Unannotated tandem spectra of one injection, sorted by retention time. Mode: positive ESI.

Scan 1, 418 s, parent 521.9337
+++ (> 30 %) at m/z 84.0804	129.1007	145.0459	163.0550	175.1110.

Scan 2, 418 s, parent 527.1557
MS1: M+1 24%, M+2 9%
+++ (> 30 %) at m/z 213.1115	297.1674	347.1003.

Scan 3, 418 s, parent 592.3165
+++ (> 30 %) at m/z 70.0633	407.1910.

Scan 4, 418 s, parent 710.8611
+++ (> 30 %) at m/z 710.8571.
++ (5–30 %) at m/z 667.1677.

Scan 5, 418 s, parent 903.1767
+++ (> 30 %) at m/z 574.1090	574.1629.
++ (5–30 %) at m/z 136.0559	546.1976	556.1375	574.0753	768.1123	768.1590	768.1863.

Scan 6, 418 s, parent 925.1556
+++ (> 30 %) at m/z 596.0761	596.0967	596.1345	790.1279.
++ (5–30 %) at m/z 681.0903	922.0174.

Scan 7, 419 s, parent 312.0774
+++ (> 30 %) at m/z 110.0701	156.0759	157.0781.

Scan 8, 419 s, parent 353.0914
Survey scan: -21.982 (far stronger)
+++ (> 30 %) at m/z 146.0139	353.0925.
++ (5–30 %) at m/z 131.9987	146.0292	150.0108.

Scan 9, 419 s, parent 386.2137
+++ (> 30 %) at m/z 46.0640	114.0987	134.0229	134.0359	136.0543	137.0658	175.1110	257.0639	369.1754.

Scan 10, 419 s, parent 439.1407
+++ (> 30 %) at m/z 70.0634	126.0486	213.1177	244.1317	277.0787	342.1777.

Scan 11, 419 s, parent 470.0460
+++ (> 30 %) at m/z 136.0608	213.1053	253.0155	348.0697	439.1449.

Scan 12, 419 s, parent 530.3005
+++ (> 30 %) at m/z 70.0634	136.0543	200.0456	353.0898	398.2518	513.2768	530.3049.

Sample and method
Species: Homo sapiens
MS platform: ABI Sciex 6600 TripleTOF
Run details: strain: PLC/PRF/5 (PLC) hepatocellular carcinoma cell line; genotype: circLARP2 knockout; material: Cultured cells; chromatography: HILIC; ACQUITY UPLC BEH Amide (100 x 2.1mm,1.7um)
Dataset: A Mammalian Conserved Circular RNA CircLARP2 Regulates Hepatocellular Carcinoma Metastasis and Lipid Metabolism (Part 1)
